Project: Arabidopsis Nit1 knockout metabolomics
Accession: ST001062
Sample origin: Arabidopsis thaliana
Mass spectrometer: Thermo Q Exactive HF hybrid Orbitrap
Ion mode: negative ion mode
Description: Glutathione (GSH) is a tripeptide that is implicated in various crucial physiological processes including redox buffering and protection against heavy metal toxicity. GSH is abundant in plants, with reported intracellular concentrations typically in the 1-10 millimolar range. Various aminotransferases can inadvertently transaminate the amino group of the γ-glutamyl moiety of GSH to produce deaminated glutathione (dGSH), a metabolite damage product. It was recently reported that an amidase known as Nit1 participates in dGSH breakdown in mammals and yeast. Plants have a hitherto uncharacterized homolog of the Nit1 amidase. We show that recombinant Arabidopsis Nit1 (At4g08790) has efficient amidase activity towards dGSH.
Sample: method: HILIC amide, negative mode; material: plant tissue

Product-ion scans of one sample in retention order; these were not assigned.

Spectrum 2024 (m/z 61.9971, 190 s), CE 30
strong (>30%): 61.9870

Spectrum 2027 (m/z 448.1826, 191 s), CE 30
strong (>30%): 61.9870

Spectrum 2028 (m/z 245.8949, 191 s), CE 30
strong (>30%): 61.9871 199.9014 245.8949

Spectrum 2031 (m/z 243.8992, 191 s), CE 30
strong (>30%): 61.9870 197.9060 243.8994

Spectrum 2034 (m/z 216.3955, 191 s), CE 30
strong (>30%): 61.9871 85.0284 124.8903 188.8947
medium (5-30%): 51.9023 129.1036

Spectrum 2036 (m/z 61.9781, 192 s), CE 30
strong (>30%): 61.9870

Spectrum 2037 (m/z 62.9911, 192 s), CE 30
strong (>30%): 62.9841
medium (5-30%): 62.9908

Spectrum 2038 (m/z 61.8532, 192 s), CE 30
strong (>30%): 61.9870

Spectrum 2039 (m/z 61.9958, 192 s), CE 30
strong (>30%): 61.9870

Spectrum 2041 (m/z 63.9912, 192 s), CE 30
strong (>30%): 63.9913

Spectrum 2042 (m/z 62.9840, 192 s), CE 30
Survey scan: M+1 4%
strong (>30%): 62.9841 62.9911

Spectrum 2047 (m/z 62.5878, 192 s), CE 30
strong (>30%): 61.9869
weak (<5%): 62.9839 62.9910

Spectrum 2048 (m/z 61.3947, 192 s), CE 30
strong (>30%): 61.3952 61.8522

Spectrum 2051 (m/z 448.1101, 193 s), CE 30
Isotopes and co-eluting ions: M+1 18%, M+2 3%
strong (>30%): 61.9870

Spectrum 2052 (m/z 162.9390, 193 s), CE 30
strong (>30%): 61.9870
medium (5-30%): 116.9197

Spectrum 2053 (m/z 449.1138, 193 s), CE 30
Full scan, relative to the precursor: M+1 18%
strong (>30%): 61.9871

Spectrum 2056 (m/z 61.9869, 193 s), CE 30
strong (>30%): 61.9870

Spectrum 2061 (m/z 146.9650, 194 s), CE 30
strong (>30%): 61.9870

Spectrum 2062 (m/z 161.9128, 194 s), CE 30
strong (>30%): 115.9196
medium (5-30%): 161.9128
weak (<5%): 61.9870

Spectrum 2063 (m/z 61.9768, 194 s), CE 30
strong (>30%): 61.9870

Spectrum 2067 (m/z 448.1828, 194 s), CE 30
strong (>30%): 61.9870

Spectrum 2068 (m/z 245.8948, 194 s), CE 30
strong (>30%): 61.9870 199.9012 245.8948

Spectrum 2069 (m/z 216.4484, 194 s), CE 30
strong (>30%): 85.0282 188.8940
medium (5-30%): 84.9006 124.8903

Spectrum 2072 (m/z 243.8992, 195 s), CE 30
strong (>30%): 61.9870 197.9060 243.8994

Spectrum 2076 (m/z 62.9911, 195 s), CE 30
strong (>30%): 62.9841
medium (5-30%): 62.9909

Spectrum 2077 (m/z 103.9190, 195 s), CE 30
strong (>30%): 103.9191
weak (<5%): 87.9239

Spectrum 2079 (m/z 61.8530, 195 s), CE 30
strong (>30%): 61.9870

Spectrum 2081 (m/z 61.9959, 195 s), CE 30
strong (>30%): 61.9870

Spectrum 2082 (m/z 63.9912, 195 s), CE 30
strong (>30%): 63.9913

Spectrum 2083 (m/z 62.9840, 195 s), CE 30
strong (>30%): 62.9841
medium (5-30%): 62.9910

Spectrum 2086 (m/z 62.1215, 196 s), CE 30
strong (>30%): 61.9870

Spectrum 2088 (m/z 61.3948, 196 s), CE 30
strong (>30%): 61.3952 61.8529

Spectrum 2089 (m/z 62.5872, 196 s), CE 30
strong (>30%): 61.9869
weak (<5%): 62.9839 62.9909

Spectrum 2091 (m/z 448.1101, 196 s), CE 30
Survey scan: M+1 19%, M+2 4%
strong (>30%): 61.9870

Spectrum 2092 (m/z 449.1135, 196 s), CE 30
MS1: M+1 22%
strong (>30%): 61.9870

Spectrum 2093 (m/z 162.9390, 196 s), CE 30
strong (>30%): 61.9870
medium (5-30%): 116.9197

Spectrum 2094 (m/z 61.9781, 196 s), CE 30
strong (>30%): 61.9870

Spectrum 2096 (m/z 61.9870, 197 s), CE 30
strong (>30%): 61.9870

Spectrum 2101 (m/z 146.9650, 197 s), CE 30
strong (>30%): 61.9870

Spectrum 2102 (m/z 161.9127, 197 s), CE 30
strong (>30%): 115.9196
medium (5-30%): 161.9128
weak (<5%): 61.9871

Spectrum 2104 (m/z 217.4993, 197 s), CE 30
strong (>30%): 88.0392 146.0813
medium (5-30%): 71.0125
weak (<5%): 71.0490

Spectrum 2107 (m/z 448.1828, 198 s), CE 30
strong (>30%): 61.9870

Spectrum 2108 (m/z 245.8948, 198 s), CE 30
strong (>30%): 61.9870 199.9013 245.8949

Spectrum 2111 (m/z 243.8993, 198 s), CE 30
strong (>30%): 61.9870 197.9060 243.8994

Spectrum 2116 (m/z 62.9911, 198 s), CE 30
strong (>30%): 62.9841
medium (5-30%): 62.9908

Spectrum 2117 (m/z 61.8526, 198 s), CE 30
strong (>30%): 61.9870

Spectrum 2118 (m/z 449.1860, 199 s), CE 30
strong (>30%): 61.9870

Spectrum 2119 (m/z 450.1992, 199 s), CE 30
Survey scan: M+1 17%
strong (>30%): 61.9870
medium (5-30%): 63.9913

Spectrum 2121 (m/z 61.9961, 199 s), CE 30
strong (>30%): 61.9870

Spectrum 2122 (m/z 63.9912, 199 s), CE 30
strong (>30%): 63.9913

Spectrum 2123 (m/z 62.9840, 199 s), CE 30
strong (>30%): 62.9841
medium (5-30%): 62.9910
